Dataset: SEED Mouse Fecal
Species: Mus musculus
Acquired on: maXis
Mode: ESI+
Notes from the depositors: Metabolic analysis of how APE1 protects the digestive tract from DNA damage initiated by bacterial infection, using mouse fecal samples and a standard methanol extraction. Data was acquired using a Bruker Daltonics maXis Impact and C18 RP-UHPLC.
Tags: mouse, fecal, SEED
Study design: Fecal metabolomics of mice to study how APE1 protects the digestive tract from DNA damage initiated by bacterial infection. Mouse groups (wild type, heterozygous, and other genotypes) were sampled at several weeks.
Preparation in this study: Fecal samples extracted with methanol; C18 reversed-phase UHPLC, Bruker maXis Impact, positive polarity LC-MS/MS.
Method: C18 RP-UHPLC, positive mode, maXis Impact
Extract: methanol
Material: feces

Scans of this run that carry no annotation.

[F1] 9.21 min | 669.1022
peak_list = [
    (123.0405,7),
    (137.0539,6),
    (151.0711,3),
    (165.0520,3),
    (181.0819,5),
    (191.0674,3),
    (193.0817,5),
    (195.0954,5),
    (197.0775,3),
    (200.9503,3),
    (223.0914,7),
    (226.9450,4),
    (237.1089,5),
    (255.1152,6),
    (293.1320,3),
    (295.1522,3),
    (309.1610,4),
    (311.1497,4),
    (351.1739,3),
    (667.3220,3),
    (667.3972,5),
    (669.1030,100)
]

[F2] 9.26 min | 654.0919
peak_list = [
    (123.0400,9),
    (137.0557,4),
    (165.0494,4),
    (179.0675,4),
    (181.0825,5),
    (195.0961,5),
    (200.9542,4),
    (209.0750,6),
    (211.0919,4),
    (223.0899,5),
    (235.1274,4),
    (237.1062,4),
    (251.1213,3),
    (255.1146,5),
    (271.1089,5),
    (295.1486,5),
    (353.1502,4),
    (635.4007,4),
    (635.6508,5),
    (635.9008,4),
    (652.3989,4),
    (654.0939,100)
]

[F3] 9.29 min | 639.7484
peak_list = [
    (123.0405,8),
    (137.0545,4),
    (179.0655,4),
    (181.0789,4),
    (193.0809,6),
    (195.0985,4),
    (197.0793,4),
    (200.9483,10),
    (209.0773,4),
    (211.0880,5),
    (223.0895,6),
    (235.0894,4),
    (237.1064,6),
    (255.1199,7),
    (267.1234,4),
    (281.1298,4),
    (283.2603,6),
    (311.2910,10),
    (624.6379,6),
    (636.1494,4),
    (637.2864,4),
    (639.7506,100)
]

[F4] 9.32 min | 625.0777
peak_list = [
    (477.9857,5),
    (540.0004,11),
    (558.0124,5),
    (622.0233,100),
    (623.0251,18),
    (625.0751,5)
]

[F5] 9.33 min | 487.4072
peak_list = [
    (90.9751,2),
    (123.0411,8),
    (123.0760,2),
    (137.0556,2),
    (179.0674,2),
    (181.0820,2),
    (184.8848,2),
    (193.0809,2),
    (195.0973,3),
    (207.0883,2),
    (209.0743,5),
    (210.0777,2),
    (223.0918,5),
    (237.1073,2),
    (239.1226,3),
    (255.1224,2),
    (267.1182,2),
    (284.8132,2),
    (285.1307,2),
    (485.2700,2),
    (485.3917,15),
    (487.4074,100)
]

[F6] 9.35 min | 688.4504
peak_list = [
    (123.0416,8),
    (137.0584,2),
    (158.9605,2),
    (179.0665,3),
    (181.0832,5),
    (195.0979,3),
    (197.0766,4),
    (209.0753,4),
    (255.1153,6),
    (325.1595,3),
    (329.1541,3),
    (343.1653,2),
    (369.1874,2),
    (671.9163,4),
    (672.6765,3),
    (685.3284,2),
    (685.4308,8),
    (685.5305,3),
    (685.5683,3),
    (686.3578,2),
    (686.4373,5),
    (688.4489,100)
]

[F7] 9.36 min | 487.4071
peak_list = [
    (123.0400,6),
    (137.0586,5),
    (183.0614,3),
    (184.8861,7),
    (191.0621,2),
    (193.0828,5),
    (195.0959,4),
    (197.0761,5),
    (209.0765,11),
    (211.0937,3),
    (221.1126,3),
    (253.0992,3),
    (255.1151,2),
    (267.1183,4),
    (269.1337,3),
    (283.1116,3),
    (297.1297,3),
    (333.2730,3),
    (485.2822,2),
    (485.3908,13),
    (485.7852,2),
    (487.4070,100)
]

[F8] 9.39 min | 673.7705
peak_list = [
    (123.0390,5),
    (181.0814,6),
    (184.8831,2),
    (193.0799,4),
    (195.0973,3),
    (197.0770,4),
    (200.9486,11),
    (209.0735,7),
    (211.0887,3),
    (237.1049,5),
    (253.1013,4),
    (255.1153,3),
    (293.1306,3),
    (329.1525,4),
    (341.1535,3),
    (369.1842,3),
    (670.4538,3),
    (671.4836,4),
    (671.9175,8),
    (672.0978,3),
    (672.1697,8),
    (673.7703,100)
]

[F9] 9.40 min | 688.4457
peak_list = [
    (123.0394,17),
    (137.0553,11),
    (158.9617,5),
    (181.0813,6),
    (193.0856,4),
    (195.0974,6),
    (197.0768,6),
    (211.0946,4),
    (226.9469,5),
    (235.1261,4),
    (251.1210,5),
    (253.1000,4),
    (313.1566,5),
    (327.1393,5),
    (329.1539,7),
    (367.2061,6),
    (369.1820,4),
    (385.1789,4),
    (685.3476,5),
    (685.4241,12),
    (686.4396,10),
    (688.4450,100)
]

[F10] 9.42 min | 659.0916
peak_list = [
    (123.0391,11),
    (137.0521,4),
    (181.0779,5),
    (183.0582,3),
    (184.8858,4),
    (193.0791,4),
    (195.0953,3),
    (197.0720,6),
    (235.1278,4),
    (237.1040,4),
    (253.0984,3),
    (255.1126,4),
    (313.1529,3),
    (320.8542,3),
    (329.1470,3),
    (385.1772,4),
    (639.1434,3),
    (639.3969,4),
    (656.0698,3),
    (657.3600,3),
    (657.5009,8),
    (659.0897,100)
]

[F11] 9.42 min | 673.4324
peak_list = [
    (123.0391,11),
    (137.0544,5),
    (181.0786,4),
    (193.0795,5),
    (195.0951,6),
    (197.0735,6),
    (200.9473,15),
    (211.0885,5),
    (237.1047,6),
    (251.1213,4),
    (253.0965,4),
    (311.1368,4),
    (329.1512,8),
    (367.1638,4),
    (615.4410,3),
    (638.8971,3),
    (670.4468,8),
    (670.9492,6),
    (671.3603,5),
    (671.4752,5),
    (671.5367,5),
    (673.4305,100)
]

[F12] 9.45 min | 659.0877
peak_list = [
    (123.0392,8),
    (137.0534,7),
    (181.0786,5),
    (184.8835,6),
    (193.0784,6),
    (195.0939,9),
    (197.0746,8),
    (209.0748,4),
    (235.1237,4),
    (237.1036,5),
    (252.8685,7),
    (255.1155,7),
    (295.1420,7),
    (311.1402,4),
    (313.1531,6),
    (341.1491,5),
    (638.8923,4),
    (639.3873,6),
    (639.6541,4),
    (657.4004,7),
    (657.4918,12),
    (659.0875,100)
]

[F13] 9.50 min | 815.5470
peak_list = [
    (123.0404,1),
    (137.0555,1),
    (158.9604,1),
    (184.8861,1),
    (197.0758,1),
    (200.9473,1),
    (209.0767,1),
    (226.9454,1),
    (237.1025,1),
    (253.1323,1),
    (255.1160,1),
    (271.1107,1),
    (295.1485,1),
    (309.1608,1),
    (311.1378,1),
    (336.9227,1),
    (369.1788,1),
    (441.2023,1),
    (813.4183,1),
    (813.4841,1),
    (813.5474,1),
    (815.5464,100)
]

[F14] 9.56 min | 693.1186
peak_list = [
    (123.0409,5),
    (179.0685,2),
    (181.0802,3),
    (193.0806,2),
    (197.0747,3),
    (209.0739,3),
    (211.0912,3),
    (226.9486,4),
    (251.1254,3),
    (255.1147,4),
    (295.1456,2),
    (307.1477,2),
    (325.1532,2),
    (329.1534,3),
    (385.1785,2),
    (387.1928,2),
    (675.6796,4),
    (691.2562,2),
    (691.3638,2),
    (691.4205,2),
    (691.4926,4),
    (693.1175,100)
]

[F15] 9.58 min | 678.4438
peak_list = [
    (123.0402,5),
    (137.0559,3),
    (181.0818,4),
    (184.8877,2),
    (193.0819,2),
    (197.0735,2),
    (200.9487,17),
    (207.0949,3),
    (209.0759,2),
    (211.0886,3),
    (226.9490,4),
    (237.1068,3),
    (255.1168,3),
    (336.9200,5),
    (664.9106,2),
    (675.4287,9),
    (675.5219,5),
    (675.6740,7),
    (675.9265,5),
    (676.1831,4),
    (676.4310,4),
    (678.4434,100)
]

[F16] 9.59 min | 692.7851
peak_list = [
    (123.0402,7),
    (137.0548,4),
    (179.1043,3),
    (181.0811,8),
    (193.0795,5),
    (197.0760,11),
    (209.0782,4),
    (216.9193,8),
    (221.1100,4),
    (223.0928,4),
    (226.9475,8),
    (237.1082,4),
    (251.0838,4),
    (251.1261,4),
    (253.0957,3),
    (255.1147,5),
    (295.1525,3),
    (311.1434,3),
    (329.1516,6),
    (351.1739,4),
    (352.7968,3),
    (692.7850,100)
]

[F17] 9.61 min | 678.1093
peak_list = [
    (123.0407,7),
    (137.0547,4),
    (181.0833,3),
    (195.0964,5),
    (197.0745,3),
    (200.9484,23),
    (209.0761,5),
    (226.9488,3),
    (237.1030,3),
    (251.1231,3),
    (255.1150,3),
    (271.1149,3),
    (336.9212,5),
    (664.6719,4),
    (675.4216,5),
    (675.5229,9),
    (675.6819,5),
    (675.9189,3),
    (676.4352,4),
    (676.4821,3),
    (676.5250,3),
    (678.1085,100)
]

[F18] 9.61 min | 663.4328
peak_list = [
    (123.0404,5),
    (137.0552,3),
    (158.9625,3),
    (179.0658,3),
    (184.8856,3),
    (195.0947,2),
    (197.0765,4),
    (209.0752,3),
    (226.9479,3),
    (251.1229,3),
    (252.8725,3),
    (253.0995,2),
    (255.1165,2),
    (267.1156,3),
    (311.1387,3),
    (320.8588,3),
    (601.5090,2),
    (642.9080,4),
    (660.5225,4),
    (660.9140,2),
    (661.5012,3),
    (663.4326,100)
]

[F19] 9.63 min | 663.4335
peak_list = [
    (123.0402,4),
    (179.0677,2),
    (184.8862,3),
    (193.0803,3),
    (197.0728,4),
    (200.9513,2),
    (211.0903,3),
    (221.1106,3),
    (226.9471,3),
    (237.1057,3),
    (252.8714,5),
    (295.1476,3),
    (320.8585,3),
    (329.1522,4),
    (355.1670,2),
    (642.9109,5),
    (643.1545,3),
    (660.3967,2),
    (660.5189,3),
    (661.4218,3),
    (661.5248,5),
    (663.4324,100)
]

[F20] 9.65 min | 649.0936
peak_list = [
    (123.0391,4),
    (137.0554,2),
    (181.0835,2),
    (184.8865,2),
    (193.0790,3),
    (195.0959,4),
    (197.0752,4),
    (211.0891,2),
    (223.0889,3),
    (271.1140,2),
    (329.1521,6),
    (341.1521,2),
    (343.1713,2),
    (587.4943,2),
    (631.3904,4),
    (631.9005,4),
    (632.1514,3),
    (646.5153,2),
    (647.3191,3),
    (647.4214,3),
    (647.5042,5),
    (649.0917,100)
]

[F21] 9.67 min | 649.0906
peak_list = [
    (123.0406,7),
    (137.0550,3),
    (163.0713,3),
    (177.0871,2),
    (181.0803,3),
    (195.0987,4),
    (197.0731,4),
    (211.0911,3),
    (223.0918,2),
    (237.1072,3),
    (255.1175,5),
    (271.1110,3),
    (297.1267,2),
    (311.1436,3),
    (329.1491,5),
    (587.4938,2),
    (631.3990,3),
    (631.6568,2),
    (631.8982,3),
    (632.1554,2),
    (647.4459,4),
    (649.0922,100)
]

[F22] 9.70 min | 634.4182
peak_list = [
    (123.0397,7),
    (153.0533,3),
    (158.9611,4),
    (181.0797,4),
    (193.0807,3),
    (197.0754,5),
    (209.0741,5),
    (226.9475,9),
    (239.1209,3),
    (255.1154,5),
    (294.8601,3),
    (327.1733,3),
    (329.1521,6),
    (620.6454,3),
    (631.4014,9),
    (631.4693,4),
    (631.5134,5),
    (631.6439,7),
    (631.9075,7),
    (632.1578,3),
    (632.5235,3),
    (634.4174,100)
]

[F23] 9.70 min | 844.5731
peak_list = [
    (123.0390,3),
    (137.0557,1),
    (158.9617,1),
    (184.8888,1),
    (195.0987,1),
    (197.0766,1),
    (200.9475,1),
    (211.0913,1),
    (226.9505,2),
    (253.1372,1),
    (255.1179,1),
    (269.1346,1),
    (336.9232,1),
    (467.2146,1),
    (790.8383,1),
    (819.5331,5),
    (819.8615,5),
    (820.2038,5),
    (820.5271,2),
    (842.5689,1),
    (843.0536,1),
    (844.5698,100)
]

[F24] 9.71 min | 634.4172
peak_list = [
    (123.0400,10),
    (137.0553,4),
    (158.9604,5),
    (181.0808,5),
    (197.0741,5),
    (209.0741,5),
    (226.9485,7),
    (237.1077,5),
    (255.1176,4),
    (265.1024,4),
    (294.8623,3),
    (313.1534,3),
    (329.1521,6),
    (631.3187,3),
    (631.4803,5),
    (631.5264,6),
    (631.6451,7),
    (631.9050,6),
    (632.1579,3),
    (632.4141,3),
    (632.5104,3),
    (634.4174,100)
]

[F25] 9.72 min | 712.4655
peak_list = [
    (123.0399,5),
    (158.9621,2),
    (163.0723,3),
    (179.1013,2),
    (181.0794,3),
    (193.0808,3),
    (195.0972,3),
    (197.0740,3),
    (200.9490,3),
    (211.0903,2),
    (223.0889,2),
    (237.1085,2),
    (251.1221,3),
    (265.1006,2),
    (267.1186,2),
    (271.1135,2),
    (279.1209,3),
    (313.1584,3),
    (329.1551,2),
    (355.1661,2),
    (367.1659,2),
    (712.4629,100)
]

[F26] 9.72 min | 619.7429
peak_list = [
    (123.0391,9),
    (181.0796,6),
    (197.0754,6),
    (209.0767,4),
    (289.9425,6),
    (313.1591,5),
    (329.1566,4),
    (331.9485,9),
    (351.9551,5),
    (393.9671,12),
    (413.9679,11),
    (415.9622,6),
    (455.9798,8),
    (457.9790,4),
    (475.9867,15),
    (477.9855,20),
    (539.9990,52),
    (541.0013,5),
    (558.0093,19),
    (617.4427,5),
    (617.5043,4),
    (619.7414,100)
]

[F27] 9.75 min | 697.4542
peak_list = [
    (123.0390,6),
    (137.0552,5),
    (158.9608,3),
    (181.0767,3),
    (195.0956,4),
    (200.9486,3),
    (209.0778,3),
    (211.0896,2),
    (223.0903,3),
    (226.9475,6),
    (237.1084,4),
    (253.0995,3),
    (255.1132,2),
    (267.1158,2),
    (271.1120,2),
    (329.1507,3),
    (668.4154,3),
    (678.9340,3),
    (679.1769,4),
    (679.4318,5),
    (695.4492,2),
    (697.4553,100)
]

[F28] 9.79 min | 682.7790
peak_list = [
    (123.0386,6),
    (137.0567,3),
    (153.0491,3),
    (181.0803,6),
    (193.0812,3),
    (195.0965,3),
    (197.0755,3),
    (211.0895,3),
    (223.0901,3),
    (237.1079,3),
    (251.1199,2),
    (255.1183,4),
    (323.1460,2),
    (369.1840,2),
    (385.1746,3),
    (668.1707,5),
    (668.4184,2),
    (679.1834,3),
    (679.4294,5),
    (679.6816,5),
    (680.4431,3),
    (682.7784,100)
]

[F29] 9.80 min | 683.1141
peak_list = [
    (123.0388,5),
    (137.0547,3),
    (179.0656,2),
    (181.0816,5),
    (193.0808,4),
    (197.0771,2),
    (209.0726,2),
    (223.0899,3),
    (237.1046,4),
    (251.1229,3),
    (253.0970,3),
    (255.1147,3),
    (329.1580,3),
    (369.1825,2),
    (667.9183,3),
    (668.4266,3),
    (668.6765,3),
    (679.4199,2),
    (679.9246,2),
    (680.4518,2),
    (681.3446,2),
    (683.1134,100)
]

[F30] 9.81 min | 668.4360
peak_list = [
    (123.0399,4),
    (137.0541,5),
    (158.9616,2),
    (181.0803,4),
    (193.0803,2),
    (197.0752,2),
    (200.9481,3),
    (209.0755,3),
    (221.1090,2),
    (223.0907,2),
    (226.9485,5),
    (235.1250,2),
    (237.1049,3),
    (251.1208,2),
    (253.1008,2),
    (255.1146,3),
    (267.1158,2),
    (295.1500,3),
    (307.1479,2),
    (329.1526,4),
    (351.1763,2),
    (668.4383,100)
]

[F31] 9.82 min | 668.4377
peak_list = [
    (123.0401,5),
    (137.0549,3),
    (158.9609,4),
    (179.0654,2),
    (181.0811,3),
    (183.0598,2),
    (195.0938,3),
    (197.0741,2),
    (200.9481,3),
    (209.0755,3),
    (211.0891,2),
    (221.1123,2),
    (223.0927,2),
    (226.9491,2),
    (237.1054,2),
    (239.1221,2),
    (255.1148,2),
    (307.1479,2),
    (329.1489,2),
    (367.1731,2),
    (385.1795,2),
    (668.4379,100)
]

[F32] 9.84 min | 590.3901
peak_list = [
    (123.0398,7),
    (252.8726,4),
    (587.5399,100),
    (588.5439,44),
    (590.3904,62)
]

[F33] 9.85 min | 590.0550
peak_list = [
    (123.0401,5),
    (587.5402,100),
    (588.5432,46),
    (590.0555,70)
]

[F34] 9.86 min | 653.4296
peak_list = [
    (123.0391,6),
    (137.0538,3),
    (179.0672,4),
    (181.0794,4),
    (193.0783,3),
    (195.0939,4),
    (197.0718,2),
    (200.9498,3),
    (209.0752,2),
    (223.0906,3),
    (237.1059,3),
    (251.1242,3),
    (255.1192,3),
    (267.1164,4),
    (291.1516,2),
    (295.1458,4),
    (329.1533,3),
    (335.1819,3),
    (351.1750,2),
    (635.1478,4),
    (650.4207,4),
    (653.4277,100)
]

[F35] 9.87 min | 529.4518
peak_list = [
    (90.9756,3),
    (123.0396,8),
    (137.0564,4),
    (158.9611,5),
    (164.0765,2),
    (181.0814,5),
    (193.0813,4),
    (195.0932,4),
    (197.0768,3),
    (200.9490,3),
    (209.0750,4),
    (226.9466,3),
    (251.1236,2),
    (255.1171,3),
    (267.1131,3),
    (283.1111,2),
    (325.1585,2),
    (526.2856,3),
    (527.2295,3),
    (527.2758,3),
    (527.4323,15),
    (529.4508,100)
]

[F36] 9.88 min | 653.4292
peak_list = [
    (123.0396,6),
    (137.0561,3),
    (177.0850,3),
    (179.0642,4),
    (181.0787,6),
    (184.8844,2),
    (193.0796,2),
    (195.0972,3),
    (197.0732,4),
    (221.1114,2),
    (223.0887,2),
    (237.1049,3),
    (251.1202,2),
    (253.0991,4),
    (267.1165,2),
    (293.1305,2),
    (295.1494,2),
    (337.1560,2),
    (634.8995,2),
    (635.1528,4),
    (651.4250,2),
    (653.4282,100)
]

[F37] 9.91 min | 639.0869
peak_list = [
    (123.0391,4),
    (137.0554,3),
    (179.0632,3),
    (181.0809,4),
    (195.0950,3),
    (197.0742,4),
    (200.9490,4),
    (221.1123,3),
    (226.9469,2),
    (237.1041,3),
    (251.1223,3),
    (255.1156,2),
    (279.1144,3),
    (283.2546,2),
    (295.1496,2),
    (297.1233,2),
    (309.1602,2),
    (311.2947,2),
    (329.1531,3),
    (341.1526,2),
    (637.3491,2),
    (639.0880,100)
]

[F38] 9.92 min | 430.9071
peak_list = [
    (90.9747,71),
    (121.0607,8),
    (123.0393,29),
    (137.0543,15),
    (158.9614,100),
    (159.9659,8),
    (179.0667,10),
    (181.0811,17),
    (184.8860,43),
    (193.0794,11),
    (197.0741,10),
    (209.0751,19),
    (223.0873,19),
    (226.9464,65),
    (252.8687,10),
    (271.1096,8),
    (295.1112,10),
    (295.1436,10),
    (375.3119,10),
    (428.2310,13),
    (429.2841,12),
    (429.3154,18)
]

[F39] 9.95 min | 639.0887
peak_list = [
    (123.0391,12),
    (132.9835,4),
    (137.0542,5),
    (153.0487,4),
    (179.0646,5),
    (179.1003,4),
    (181.0813,5),
    (193.0813,4),
    (195.0939,9),
    (197.0769,5),
    (200.9474,8),
    (207.0964,6),
    (221.1104,11),
    (223.0901,4),
    (226.9500,4),
    (255.1156,4),
    (267.1131,6),
    (271.1110,5),
    (293.1301,5),
    (295.1492,6),
    (323.1395,5),
    (639.0862,100)
]

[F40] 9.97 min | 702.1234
peak_list = [
    (123.0387,7),
    (137.0554,3),
    (181.0797,4),
    (183.0570,3),
    (193.0804,2),
    (197.0742,6),
    (223.0893,3),
    (226.9468,9),
    (237.1055,4),
    (251.1224,3),
    (255.1166,3),
    (329.1509,4),
    (341.1490,4),
    (362.9178,3),
    (682.6868,5),
    (698.4741,18),
    (698.9770,35),
    (699.4760,16),
    (699.5501,5),
    (699.9764,6),
    (700.5497,3),
    (702.1251,100)
]

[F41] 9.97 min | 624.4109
peak_list = [
    (539.9976,13),
    (558.0055,6),
    (622.0182,100),
    (624.4114,25)
]

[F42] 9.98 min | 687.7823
peak_list = [
    (123.0405,7),
    (137.0559,4),
    (181.0795,5),
    (195.0936,4),
    (197.0751,5),
    (226.9463,6),
    (237.1064,4),
    (255.1135,4),
    (311.1422,2),
    (313.1536,2),
    (329.1538,3),
    (385.1758,3),
    (627.5171,3),
    (671.4255,3),
    (671.6727,6),
    (671.9270,5),
    (672.1751,3),
    (685.3539,5),
    (685.4230,6),
    (685.5552,5),
    (685.6332,2),
    (687.7850,100)
]

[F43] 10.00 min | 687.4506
peak_list = [
    (123.0390,7),
    (137.0571,4),
    (158.9601,2),
    (179.0644,2),
    (181.0793,3),
    (193.0764,2),
    (195.0948,3),
    (226.9454,2),
    (237.1075,2),
    (253.1335,2),
    (255.1160,4),
    (295.1492,2),
    (309.1598,2),
    (329.1497,3),
    (349.1575,2),
    (671.6805,2),
    (671.9221,3),
    (684.4288,2),
    (685.3508,5),
    (685.4302,6),
    (685.5599,7),
    (687.4487,100)
]

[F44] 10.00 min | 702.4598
peak_list = [
    (123.0391,7),
    (137.0538,5),
    (181.0821,4),
    (183.0585,4),
    (193.0837,3),
    (195.0949,6),
    (197.0725,4),
    (226.9467,14),
    (237.1049,3),
    (253.1008,4),
    (255.1163,5),
    (271.1088,3),
    (295.1480,3),
    (329.1515,4),
    (343.1667,4),
    (385.1746,3),
    (682.6824,3),
    (698.9772,14),
    (699.4758,10),
    (699.5373,5),
    (699.9692,4),
    (702.4549,100)
]

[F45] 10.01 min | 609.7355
peak_list = [
    (64.9771,1),
    (123.0393,5),
    (137.0559,2),
    (158.9602,2),
    (179.0669,2),
    (181.0789,2),
    (193.0766,2),
    (195.0947,2),
    (197.0730,3),
    (200.9481,16),
    (209.0739,2),
    (221.1075,2),
    (223.0906,2),
    (226.9480,2),
    (235.1268,2),
    (237.1048,2),
    (251.1169,2),
    (255.1162,3),
    (295.1452,1),
    (307.1490,1),
    (336.9199,2),
    (609.7358,100)
]

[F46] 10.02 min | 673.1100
peak_list = [
    (123.0399,7),
    (137.0538,4),
    (181.0802,3),
    (195.0964,4),
    (197.0737,4),
    (200.9474,8),
    (221.1095,3),
    (223.0901,3),
    (237.1032,3),
    (255.1159,3),
    (295.1446,5),
    (313.1565,3),
    (329.1484,3),
    (660.4290,3),
    (660.6700,3),
    (669.9554,5),
    (670.4515,5),
    (671.3456,3),
    (671.4288,8),
    (671.5046,3),
    (671.5477,5),
    (673.1080,100)
]

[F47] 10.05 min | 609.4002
peak_list = [
    (123.0390,5),
    (137.0547,2),
    (179.0619,2),
    (181.0795,2),
    (195.0956,3),
    (197.0724,2),
    (200.9479,14),
    (209.0745,2),
    (211.0887,2),
    (221.1111,2),
    (226.9447,2),
    (235.1265,2),
    (249.1015,1),
    (251.1193,2),
    (253.1018,2),
    (255.1168,1),
    (293.1308,2),
    (295.1479,1),
    (311.1430,2),
    (337.1577,2),
    (607.2990,1),
    (609.4000,100)
]

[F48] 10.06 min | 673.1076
peak_list = [
    (123.0393,6),
    (137.0535,5),
    (181.0787,4),
    (193.0791,2),
    (195.0940,4),
    (197.0735,3),
    (200.9475,7),
    (237.1044,3),
    (251.1153,2),
    (253.0988,2),
    (253.1347,2),
    (255.1140,3),
    (311.1392,3),
    (313.1552,2),
    (329.1494,3),
    (369.1800,2),
    (669.9560,3),
    (670.4441,4),
    (671.3718,13),
    (671.4202,5),
    (671.5367,5),
    (673.1080,100)
]

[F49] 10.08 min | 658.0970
peak_list = [
    (123.0386,6),
    (137.0541,4),
    (165.0471,2),
    (179.0629,3),
    (181.0798,4),
    (193.0786,4),
    (195.0965,3),
    (197.0738,3),
    (209.0726,2),
    (221.1087,2),
    (223.0917,2),
    (237.1042,4),
    (255.1140,4),
    (295.1465,3),
    (313.1548,5),
    (329.1500,3),
    (341.1495,3),
    (638.6558,4),
    (655.4257,2),
    (655.5582,7),
    (656.5598,5),
    (658.0961,100)
]

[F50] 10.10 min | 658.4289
peak_list = [
    (123.0380,4),
    (137.0529,2),
    (163.0670,2),
    (177.0849,2),
    (179.0637,2),
    (181.0764,2),
    (193.0789,3),
    (195.0939,4),
    (197.0741,4),
    (209.0745,2),
    (226.9439,3),
    (237.1036,3),
    (253.0998,3),
    (255.1161,3),
    (313.1544,2),
    (329.1472,2),
    (385.1711,2),
    (638.6545,3),
    (638.9095,3),
    (655.5454,5),
    (656.5346,3),
    (658.4294,100)
]

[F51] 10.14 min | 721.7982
peak_list = [
    (123.0381,5),
    (137.0527,2),
    (158.9624,2),
    (181.0796,2),
    (184.8837,2),
    (193.0768,2),
    (197.0729,4),
    (200.9482,2),
    (207.0929,2),
    (209.0714,2),
    (223.0888,2),
    (226.9454,2),
    (237.1066,2),
    (253.0995,2),
    (255.1112,2),
    (307.1415,2),
    (718.9387,3),
    (719.1921,2),
    (719.4454,3),
    (719.6990,2),
    (719.9483,2),
    (721.7974,100)
]

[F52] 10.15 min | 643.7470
peak_list = [
    (123.0362,7),
    (137.0527,4),
    (181.0759,4),
    (193.0769,4),
    (195.0905,3),
    (197.0699,3),
    (200.9451,5),
    (209.0685,3),
    (211.0865,3),
    (221.1069,2),
    (223.0824,2),
    (255.1096,3),
    (267.1106,2),
    (323.1351,3),
    (329.1437,5),
    (341.1462,3),
    (640.4169,4),
    (641.3079,3),
    (641.4117,3),
    (641.4526,3),
    (641.5696,3),
    (643.7458,100)
]

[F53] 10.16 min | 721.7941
peak_list = [
    (123.0375,3),
    (137.0513,2),
    (174.9477,2),
    (179.0601,1),
    (181.0771,2),
    (195.0920,2),
    (197.0714,3),
    (200.9463,2),
    (209.0728,2),
    (211.0867,2),
    (216.9140,1),
    (237.0992,2),
    (255.1104,2),
    (311.1366,2),
    (329.1462,2),
    (685.4126,2),
    (686.4242,1),
    (708.1887,2),
    (719.1929,2),
    (719.4524,2),
    (719.5341,2),
    (721.7948,100)
]

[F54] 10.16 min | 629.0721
peak_list = [
    (123.0369,6),
    (137.0524,4),
    (165.0445,2),
    (181.0767,5),
    (193.0779,3),
    (195.0918,3),
    (197.0717,2),
    (209.0727,2),
    (223.0871,2),
    (235.1242,2),
    (237.1007,2),
    (253.0968,2),
    (255.1130,3),
    (311.1327,2),
    (313.1493,2),
    (325.1516,2),
    (327.1249,2),
    (329.1486,4),
    (571.4869,3),
    (627.3848,4),
    (627.5065,7),
    (629.0719,100)
]

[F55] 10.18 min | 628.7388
peak_list = [
    (123.0381,6),
    (137.0514,2),
    (181.0765,3),
    (193.0751,2),
    (195.0916,2),
    (197.0728,3),
    (209.0712,1),
    (221.1074,1),
    (235.1271,2),
    (237.1016,2),
    (253.1338,1),
    (255.1104,2),
    (277.1278,1),
    (311.1371,2),
    (313.1482,1),
    (323.1326,1),
    (325.1510,2),
    (329.1467,2),
    (341.1454,2),
    (571.4882,2),
    (626.5027,2),
    (628.7379,100)
]

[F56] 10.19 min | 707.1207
peak_list = [
    (123.0376,3),
    (137.0515,1),
    (158.9593,2),
    (179.0973,1),
    (181.0759,3),
    (195.0911,2),
    (197.0716,2),
    (200.9452,4),
    (223.0853,1),
    (226.9449,2),
    (237.0992,1),
    (251.1148,2),
    (255.1131,2),
    (329.1465,2),
    (385.1655,2),
    (686.6830,1),
    (703.5544,2),
    (704.4250,1),
    (705.3688,1),
    (705.4857,2),
    (705.5432,1),
    (707.1202,100)
]

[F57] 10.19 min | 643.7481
peak_list = [
    (123.0368,10),
    (137.0505,5),
    (179.0599,4),
    (181.0769,9),
    (193.0762,4),
    (195.0939,4),
    (197.0721,5),
    (209.0704,8),
    (211.0896,4),
    (237.1006,4),
    (255.1122,7),
    (323.1344,4),
    (329.1434,7),
    (341.1424,4),
    (640.4013,6),
    (640.9133,3),
    (641.3146,8),
    (641.4097,7),
    (641.4979,6),
    (641.9105,5),
    (642.1462,7),
    (643.7482,100)
]

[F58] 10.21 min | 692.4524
peak_list = [
    (123.0387,4),
    (137.0549,5),
    (158.9599,2),
    (181.0788,3),
    (195.0949,2),
    (197.0736,4),
    (200.9513,2),
    (209.0770,2),
    (216.9177,2),
    (221.1071,2),
    (223.0885,3),
    (226.9445,4),
    (237.1039,2),
    (253.0990,2),
    (255.1139,2),
    (295.1454,2),
    (329.1492,3),
    (387.1901,2),
    (675.1786,3),
    (675.4297,2),
    (675.6722,2),
    (692.4534,100)
]

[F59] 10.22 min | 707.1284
peak_list = [
    (123.0381,4),
    (137.0518,2),
    (158.9618,2),
    (181.0799,3),
    (193.0785,3),
    (195.0938,2),
    (197.0739,5),
    (200.9479,5),
    (209.0745,2),
    (226.9477,4),
    (255.1125,2),
    (323.1371,2),
    (329.1496,4),
    (345.1439,2),
    (385.1754,2),
    (399.1913,2),
    (671.3664,3),
    (672.3742,4),
    (674.9200,2),
    (704.3987,2),
    (705.4676,2),
    (707.1281,100)
]

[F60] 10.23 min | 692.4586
peak_list = [
    (123.0409,4),
    (137.0567,3),
    (179.0650,2),
    (181.0802,2),
    (193.0809,2),
    (195.0972,2),
    (197.0759,3),
    (209.0755,2),
    (216.9196,2),
    (223.0897,1),
    (226.9461,3),
    (237.1047,3),
    (253.1351,2),
    (255.1190,2),
    (295.1463,2),
    (329.1513,4),
    (385.1747,2),
    (629.5381,1),
    (675.1782,2),
    (675.4233,2),
    (689.5654,2),
    (692.4575,100)
]

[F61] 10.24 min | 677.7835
peak_list = [
    (123.0402,6),
    (137.0544,3),
    (181.0835,3),
    (195.0967,2),
    (197.0778,3),
    (200.9483,11),
    (221.1116,2),
    (226.9476,4),
    (237.1048,3),
    (255.1185,2),
    (329.1531,3),
    (336.9215,3),
    (345.1590,2),
    (663.9283,2),
    (664.1664,2),
    (664.4260,2),
    (674.9373,5),
    (675.1846,6),
    (675.4293,7),
    (675.6864,2),
    (675.9453,3),
    (677.7822,100)
]

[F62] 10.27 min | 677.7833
peak_list = [
    (123.0386,4),
    (137.0556,3),
    (179.0635,2),
    (181.0804,3),
    (193.0791,2),
    (197.0765,3),
    (200.9483,10),
    (209.0744,2),
    (223.0920,1),
    (226.9479,2),
    (255.1208,2),
    (295.1451,2),
    (329.1541,2),
    (336.9240,2),
    (664.1750,1),
    (674.9371,2),
    (675.1781,2),
    (675.3138,2),
    (675.4343,4),
    (675.4973,1),
    (675.6819,2),
    (677.7839,100)
]

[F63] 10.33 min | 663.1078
peak_list = [
    (123.0404,10),
    (137.0560,3),
    (158.9615,3),
    (179.0637,2),
    (181.0810,4),
    (183.0587,3),
    (193.0825,3),
    (197.0760,5),
    (209.0746,2),
    (211.0906,2),
    (226.9484,4),
    (237.1014,2),
    (255.1093,2),
    (309.1668,2),
    (320.8579,2),
    (329.1525,4),
    (341.1526,2),
    (660.5782,2),
    (661.3937,2),
    (661.4538,2),
    (661.5293,3),
    (663.1072,100)
]
